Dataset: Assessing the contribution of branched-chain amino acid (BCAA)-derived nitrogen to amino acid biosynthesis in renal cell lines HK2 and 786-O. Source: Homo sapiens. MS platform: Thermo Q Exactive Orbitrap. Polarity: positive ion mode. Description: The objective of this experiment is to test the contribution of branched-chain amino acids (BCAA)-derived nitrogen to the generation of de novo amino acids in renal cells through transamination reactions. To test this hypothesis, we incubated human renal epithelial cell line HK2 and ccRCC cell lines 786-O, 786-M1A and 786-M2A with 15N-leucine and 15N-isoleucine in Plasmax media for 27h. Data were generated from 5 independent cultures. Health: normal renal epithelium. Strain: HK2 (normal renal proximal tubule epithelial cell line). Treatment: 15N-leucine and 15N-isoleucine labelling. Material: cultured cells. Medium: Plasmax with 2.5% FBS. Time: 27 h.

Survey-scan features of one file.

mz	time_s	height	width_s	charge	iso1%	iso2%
169.985	535	8.6e5	28	-	-	-
381.072	535	8.4e5	23	1	15	-
315.157	535	6.6e5	33	-	-	-
245.079	535	3.5e5	14	-	-	-
310.112	535	3.1e5	15	-	-	-
448.062	535	2.9e5	20	-	-	-
346.030	535	2.8e5	114	-	-	-
316.283	535	2.6e5	113	-	-	-
463.977	535	2.2e5	23	-	-	-
234.066	535	2.1e5	30	-	-	-
400.243	535	2.0e5	109	-	-	-
101.059	535	1.9e5	113	-	-	-
306.180	535	1.7e5	37	-	-	-
120.102	535	1.7e5	13	-	-	-
386.131	535	1.4e5	14	-	-	-
126.016	535	1.2e5	5	-	-	-
528.068	535	1.1e5	20	-	-	-
186.019	535	1.0e5	11	-	-	-
183.101	535	9.6e4	28	-	-	-
213.094	537	4.1e5	38	-	-	-
229.118	537	2.4e5	39	-	-	-
256.165	537	2.0e5	118	-	-	-
198.185	537	2.0e5	117	-	-	-
252.048	537	1.7e5	30	-	-	-
127.019	537	1.6e5	18	-	-	-
105.953	537	1.6e5	73	-	-	-
273.017	537	1.2e5	17	-	-	-
189.123	537	1.2e5	62	-	-	-
237.075	537	1.1e5	28	-	-	-
194.117	538	4.8e5	110	-	-	-
441.996	538	2.2e5	22	-	-	-
567.010	538	1.8e5	15	-	-	-
232.040	538	1.6e5	32	-	-	-
596.214	538	1.2e5	15	-	-	-
120.053	538	1.2e5	20	-	-	-
173.080	538	1.2e5	13	-	-	-
130.159	539	5.2e5	122	-	-	-
212.084	539	5.0e5	27	-	-	-
212.103	539	4.8e5	33	-	-	-
126.025	539	2.1e5	15	-	-	-
189.030	539	2.1e5	18	-	-	-
211.012	539	1.7e5	28	-	-	-
264.158	539	1.5e5	109	-	-	-
147.168	539	1.3e5	51	-	-	-
611.182	539	1.2e5	19	-	-	-
233.149	539	1.0e5	23	-	-	-
251.036	540	8.6e5	14	-	-	-
98.984	540	6.4e5	11	-	-	-
148.042	540	3.8e5	15	-	-	-
484.105	540	3.8e5	13	-	-	-
420.014	540	3.4e5	20	-	-	-
506.087	540	2.7e5	13	-	-	-
251.054	540	1.7e5	27	-	-	-
212.111	540	1.5e5	18	-	-	-
227.102	540	1.3e5	81	-	-	-
101.107	540	1.3e5	10	-	-	-
215.163	540	1.2e5	27	-	-	-
112.050	540	1.1e5	20	-	-	-
103.086	540	1.1e5	20	-	-	-
199.180	540	1.1e5	12	-	-	-
648.059	540	1.0e5	8	-	-	-
170.096	540	9.9e4	18	-	-	-
168.068	540	9.5e4	19	-	-	-
143.048	542	4.5e5	14	-	-	-
177.069	542	4.0e5	18	-	-	-
108.011	542	3.4e5	17	-	-	-
523.046	542	3.3e5	14	-	-	-
545.028	542	1.9e5	15	-	-	-
398.032	543	4.4e5	17	-	-	-
136.061	543	4.0e5	119	-	-	-
359.090	543	3.6e5	15	-	-	-
127.021	543	2.5e5	15	-	-	-
246.021	543	1.3e5	19	-	-	-
223.096	543	1.3e5	14	-	-	-
129.127	543	1.0e5	14	-	-	-
322.106	543	9.8e4	13	-	-	-
89.071	544	1.8e5	115	-	-	-
570.177	544	1.7e5	18	-	-	-
212.080	544	1.6e5	10	-	-	-
228.268	544	1.3e5	94	-	-	-
126.037	544	1.1e5	17	-	-	-
98.984	545	6.5e5	5	-	-	-
350.113	545	5.4e5	25	-	-	-
294.999	545	2.3e5	24	-	-	-
236.112	545	2.0e5	94	-	-	-
322.153	545	1.9e5	39	-	-	-
127.086	545	1.7e5	102	-	-	-
164.066	545	1.6e5	92	-	-	-
123.040	545	1.4e5	70	-	-	-
221.138	545	1.0e5	28	-	-	-
254.993	545	1.0e5	25	-	-	-
246.133	545	9.7e4	20	-	-	-
106.086	547	8.7e5	20	-	-	-
330.007	547	8.7e5	131	-	-	-
212.086	547	3.2e5	9	-	-	-
147.983	547	2.2e5	81	-	-	-
309.203	547	1.7e5	23	-	-	-
588.991	547	1.3e5	19	-	-	-
172.133	547	1.2e5	27	-	-	-
252.996	548	6.1e5	133	-	-	-
316.981	548	3.3e5	27	-	-	-
133.080	551	1.0e6	4	-	-	-
139.017	551	7.7e5	109	-	-	-
200.172	551	4.9e5	126	-	-	-
180.044	551	2.5e5	106	-	-	-
234.133	551	2.4e5	119	-	-	-
88.112	551	2.4e5	133	-	-	-
237.195	551	1.3e5	90	-	-	-
262.123	551	1.1e5	9	-	-	-
462.145	551	9.9e4	15	-	-	-
111.116	552	1.3e6	14	-	-	-
86.060	552	1.2e6	34	-	-	-
235.912	552	9.6e5	81	-	-	-
157.170	552	6.9e5	128	-	-	-
343.152	552	4.8e5	13	-	-	-
212.125	552	2.0e5	27	-	-	-
173.092	552	1.5e5	9	-	-	-
141.091	552	1.2e5	17	-	-	-
614.481	552	1.2e5	9	-	-	-
237.169	552	1.2e5	14	-	-	-
212.065	552	1.2e5	10	-	-	-
184.073	552	1.1e5	6	-	-	-
546.180	552	1.0e5	11	-	-	-
335.094	553	5.7e5	15	1	13	-
174.991	553	2.1e5	121	-	-	-
128.070	553	1.9e5	87	-	-	-
209.978	553	1.5e5	14	-	-	-
142.116	553	1.3e5	6	-	-	-
155.129	553	9.7e4	10	-	-	-
145.985	554	4.3e5	84	-	-	-
236.149	554	3.6e5	14	-	-	-
128.953	554	3.1e5	14	-	-	-
133.062	554	1.8e5	8	-	-	-
139.050	554	1.5e5	6	-	-	-
244.117	554	1.4e5	63	-	-	-
204.055	554	1.2e5	12	-	-	-
191.127	554	1.0e5	33	-	-	-
114.055	557	5.2e5	11	-	-	-
391.283	557	4.4e5	127	-	-	-
376.268	557	3.8e5	9	-	-	-
142.159	557	3.8e5	119	-	-	-
152.128	557	1.9e5	19	-	-	-
111.116	558	1.0e6	31	-	-	-
328.186	558	5.9e5	11	-	-	-
418.051	558	5.6e5	9	-	-	-
230.095	558	3.7e5	9	-	-	-
92.059	558	3.1e5	9	-	-	-
136.112	559	4.2e5	122	-	-	-
158.080	559	2.7e5	13	-	-	-
98.984	561	7.4e5	16	-	-	-
90.058	561	5.2e5	8	-	-	-
90.046	561	4.8e5	14	-	-	-
157.073	561	4.3e5	13	-	-	-
90.064	561	3.7e5	6	-	-	-
131.081	562	1.1e6	15	-	-	-
496.214	562	4.5e5	20	-	-	-
365.145	562	2.6e5	10	-	-	-
416.054	563	5.7e5	15	-	-	-
115.069	564	2.7e5	11	-	-	-
115.050	566	9.1e5	10	-	-	-
98.984	566	3.0e5	6	-	-	-
114.127	567	8.7e5	28	-	-	-
90.091	567	2.4e5	81	-	-	-
264.142	568	5.6e5	11	-	-	-
87.078	569	1.2e6	14	-	-	-
235.024	569	8.2e5	11	-	-	-
416.196	571	1.2e6	7	-	-	-
673.298	571	4.0e5	6	-	-	-
291.130	571	3.4e5	14	-	-	-
132.045	573	9.9e5	19	-	-	-
258.064	573	7.8e5	11	-	-	-
91.988	573	2.3e5	15	-	-	-
668.262	574	1.1e6	11	-	-	-
262.102	576	1.2e6	16	-	-	-
258.151	576	1.2e6	16	-	-	-
302.073	577	5.6e5	12	-	-	-
184.073	578	1.2e6	19	-	-	-
440.059	578	4.1e5	19	-	-	-
412.163	578	2.9e5	6	-	-	-
365.146	578	2.6e5	7	-	-	-
124.998	579	6.1e5	15	-	-	-
344.167	579	5.7e5	7	-	-	-
622.247	581	9.1e5	14	-	-	-
283.109	581	7.6e5	22	-	-	-
258.091	582	1.0e6	16	-	-	-
98.984	582	9.5e5	11	-	-	-
261.117	582	4.7e5	11	-	-	-
469.197	582	4.7e5	5	-	-	-
336.086	583	1.1e6	16	-	-	-
110.027	583	8.3e5	14	-	-	-
111.066	583	7.3e5	5	-	-	-
258.225	583	5.0e5	9	-	-	-
257.999	583	4.8e5	12	-	-	-
473.168	583	4.6e5	10	-	-	-
367.163	583	4.0e5	10	-	-	-
258.078	583	4.0e5	12	-	-	-
536.164	583	4.0e5	49	-	-	-
221.018	584	4.3e5	16	-	-	-
198.185	584	1.8e5	13	-	-	-
149.117	586	5.3e5	54	-	-	-
156.069	586	4.6e5	8	-	-	-
384.088	586	2.7e5	15	-	-	-
139.017	587	1.0e6	25	-	-	-
111.055	587	3.9e5	21	-	-	-
81.044	587	2.5e5	9	-	-	-
482.403	588	3.3e5	19	-	-	-
130.069	588	3.1e5	10	-	-	-
151.096	588	2.9e5	40	-	-	-
138.066	588	2.2e5	15	-	-	-
108.055	588	1.0e5	6	-	-	-
157.073	589	7.5e5	33	-	-	-
335.094	589	3.4e5	15	-	-	-
151.032	589	2.4e5	23	-	-	-
408.367	589	2.2e5	8	-	-	-
172.132	589	1.1e5	13	-	-	-
162.112	591	8.8e5	5	-	-	-
98.984	591	6.8e5	5	-	-	-
195.122	591	4.1e5	65	-	-	-
118.086	591	3.3e5	13	-	-	-
253.179	591	3.0e5	10	-	-	-
212.105	591	2.6e5	5	-	-	-
107.070	591	2.5e5	16	-	-	-
82.052	591	2.5e5	4	-	-	-
526.429	591	2.2e5	25	-	-	-
376.268	591	1.7e5	9	-	-	-
210.169	591	1.6e5	21	-	-	-
258.154	591	1.5e5	13	-	-	-
132.201	591	1.3e5	8	-	-	-
258.066	592	2.9e5	6	-	-	-
102.091	593	4.3e5	65	-	-	-
234.917	593	2.6e5	13	-	-	-
156.057	593	2.4e5	19	-	-	-
142.122	593	2.2e5	40	-	-	-
155.106	593	1.4e5	9	-	-	-
111.116	594	1.2e6	11	-	-	-
156.070	594	4.2e5	23	-	-	-
156.138	594	4.1e5	50	-	-	-
193.143	594	3.6e5	46	-	-	-
158.080	594	3.5e5	30	-	-	-
180.159	594	3.4e5	50	-	-	-
156.071	594	3.1e5	21	-	-	-
95.060	594	2.4e5	19	-	-	-
89.071	594	2.1e5	33	-	-	-
202.180	594	1.9e5	36	-	-	-
121.062	594	1.4e5	14	-	-	-
172.116	596	8.0e5	248	-	-	-
149.023	596	6.1e5	73	-	-	-
140.010	596	3.7e5	38	-	-	-
394.351	596	2.6e5	13	-	-	-
172.096	596	2.4e5	38	-	-	-
106.086	596	2.4e5	14	-	-	-
152.128	596	2.2e5	24	-	-	-
112.087	596	2.0e5	16	-	-	-
207.158	596	2.0e5	13	-	-	-
141.138	596	1.4e5	25	-	-	-
151.111	596	1.4e5	18	-	-	-
132.062	597	8.9e5	16	-	-	-
375.197	597	2.7e5	15	-	-	-
156.067	597	1.8e5	11	-	-	-
227.102	597	1.2e5	11	-	-	-
215.023	597	1.1e5	8	-	-	-
263.073	598	2.9e5	10	-	-	-
346.030	598	2.9e5	40	-	-	-
610.182	598	2.0e5	10	-	-	-
245.149	598	1.8e5	14	-	-	-
160.096	598	1.4e5	15	-	-	-
98.984	599	6.8e5	13	-	-	-
156.097	599	2.4e5	13	-	-	-
405.198	599	2.0e5	15	-	-	-
212.127	599	1.6e5	10	-	-	-
173.080	599	1.6e5	18	-	-	-
240.170	599	1.4e5	21	-	-	-
130.065	601	2.5e5	6	-	-	-
256.165	601	1.8e5	9	-	-	-
165.113	601	1.2e5	15	-	-	-
132.036	602	5.0e5	14	-	-	-
102.055	602	2.9e5	23	-	-	-
125.071	602	2.9e5	41	-	-	-
129.138	602	2.7e5	43	-	-	-
174.991	602	2.1e5	46	-	-	-
220.169	602	1.7e5	11	-	-	-
103.086	602	1.6e5	13	-	-	-
350.113	603	4.7e5	40	-	-	-
152.031	603	3.0e5	15	-	-	-
367.163	603	2.8e5	15	-	-	-
313.175	603	2.3e5	46	-	-	-
185.032	603	2.2e5	10	-	-	-
306.253	603	1.7e5	24	-	-	-
452.393	603	1.6e5	6	-	-	-
275.257	603	1.6e5	10	-	-	-
129.127	603	1.5e5	18	-	-	-
129.077	603	1.2e5	19	-	-	-
146.092	604	4.4e5	15	-	-	-
251.184	604	4.0e5	54	-	-	-
402.127	604	2.4e5	16	-	-	-
164.136	604	1.9e5	33	-	-	-
115.075	604	1.4e5	18	-	-	-
237.169	604	1.3e5	36	-	-	-
88.075	606	8.5e5	53	-	-	-
151.047	606	4.9e5	14	-	-	-
191.040	606	3.6e5	14	-	-	-
172.073	606	2.8e5	14	-	-	-
358.163	606	2.4e5	10	-	-	-
189.123	606	2.1e5	15	-	-	-
155.117	606	1.6e5	20	-	-	-
157.028	606	1.2e5	34	-	-	-
235.912	607	1.2e6	56	-	-	-
132.093	607	1.0e6	9	-	-	-
240.141	607	4.5e5	46	-	-	-
147.081	607	4.2e5	14	-	-	-
212.083	607	3.8e5	45	-	-	-
147.095	607	3.2e5	11	-	-	-
130.044	607	3.1e5	6	-	-	-
130.086	607	3.0e5	53	-	-	-
130.065	607	2.7e5	6	-	-	-
306.180	607	1.8e5	9	-	-	-
345.075	607	1.5e5	8	-	-	-
147.125	607	1.5e5	11	-	-	-
237.195	607	1.5e5	11	-	-	-
434.126	607	1.1e5	8	-	-	-
132.101	608	5.9e5	10	-	-	-
132.118	608	4.4e5	15	-	-	-
170.061	608	2.9e5	14	-	-	-
388.111	608	2.6e5	8	-	-	-
87.055	608	2.6e5	16	-	-	-
99.055	608	2.4e5	38	-	-	-
108.080	608	2.0e5	18	-	-	-
134.057	608	1.7e5	10	-	-	-
148.082	608	1.6e5	15	-	-	-
192.039	608	1.4e5	8	-	-	-
228.268	608	1.3e5	8	-	-	-
145.097	608	1.2e5	15	-	-	-
98.984	610	5.5e5	6	-	-	-
177.024	610	3.9e5	15	-	-	-
344.034	610	3.1e5	43	-	-	-
116.034	610	2.6e5	10	-	-	-
170.117	610	2.0e5	15	-	-	-
317.192	610	1.6e5	9	-	-	-
128.107	610	1.3e5	11	-	-	-
143.081	610	1.3e5	21	-	-	-
157.097	610	1.2e5	40	-	-	-
131.107	610	1.1e5	16	-	-	-
215.023	610	1.0e5	18	-	-	-
103.955	611	3.4e5	45	-	-	-
257.149	611	1.7e5	14	-	-	-
264.158	611	1.4e5	19	-	-	-
167.106	611	1.2e5	9	-	-	-
462.145	611	1.1e5	23	-	-	-
105.067	611	9.7e4	14	-	-	-
251.069	612	4.7e5	14	-	-	-
348.027	612	1.3e5	25	-	-	-
136.105	612	1.1e5	10	-	-	-
538.162	612	1.0e5	21	-	-	-
405.208	613	6.2e5	20	-	-	-
332.998	613	3.4e5	44	-	-	-
234.917	613	2.4e5	16	-	-	-
165.113	613	1.5e5	6	-	-	-
223.096	613	1.4e5	6	-	-	-
117.091	613	1.4e5	30	-	-	-
277.198	613	1.4e5	16	-	-	-
89.059	613	1.3e5	19	-	-	-
137.983	613	1.0e5	13	-	-	-
125.107	615	2.0e5	29	-	-	-
81.044	615	1.9e5	19	-	-	-
537.164	615	1.8e5	21	-	-	-
570.455	615	1.4e5	26	-	-	-
158.096	615	1.2e5	25	-	-	-
556.440	615	1.1e5	9	-	-	-
374.213	615	1.1e5	5	-	-	-
310.234	616	2.3e5	21	-	-	-
131.081	616	2.1e5	15	-	-	-
416.054	616	1.5e5	19	-	-	-
125.090	616	1.3e5	15	-	-	-
156.101	616	1.1e5	9	-	-	-
104.066	616	1.1e5	11	-	-	-
112.050	616	1.1e5	23	-	-	-
182.023	616	1.1e5	14	-	-	-
364.341	616	1.0e5	13	-	-	-
155.046	616	1.0e5	20	-	-	-
254.993	616	1.0e5	23	-	-	-
130.159	617	5.6e5	176	-	-	-
132.094	617	2.0e5	14	-	-	-
163.053	617	1.9e5	21	-	-	-
261.159	617	1.2e5	18	-	-	-
132.057	617	1.1e5	9	-	-	-
406.211	617	9.9e4	10	-	-	-
133.074	618	1.1e6	6	-	-	-
128.953	618	9.8e5	39	-	-	-
241.154	618	9.2e5	55	1	12	-
145.985	618	4.6e5	64	-	-	-
177.054	618	2.7e5	46	-	-	-
418.051	618	2.0e5	11	-	-	-
309.202	618	1.8e5	19	-	-	-
127.086	618	1.8e5	16	-	-	-
202.921	618	1.7e5	14	-	-	-
251.175	618	1.5e5	14	-	-	-
117.065	618	1.5e5	22	-	-	-
328.186	618	1.5e5	13	-	-	-
190.049	618	1.4e5	31	-	-	-
432.067	618	1.4e5	15	-	-	-
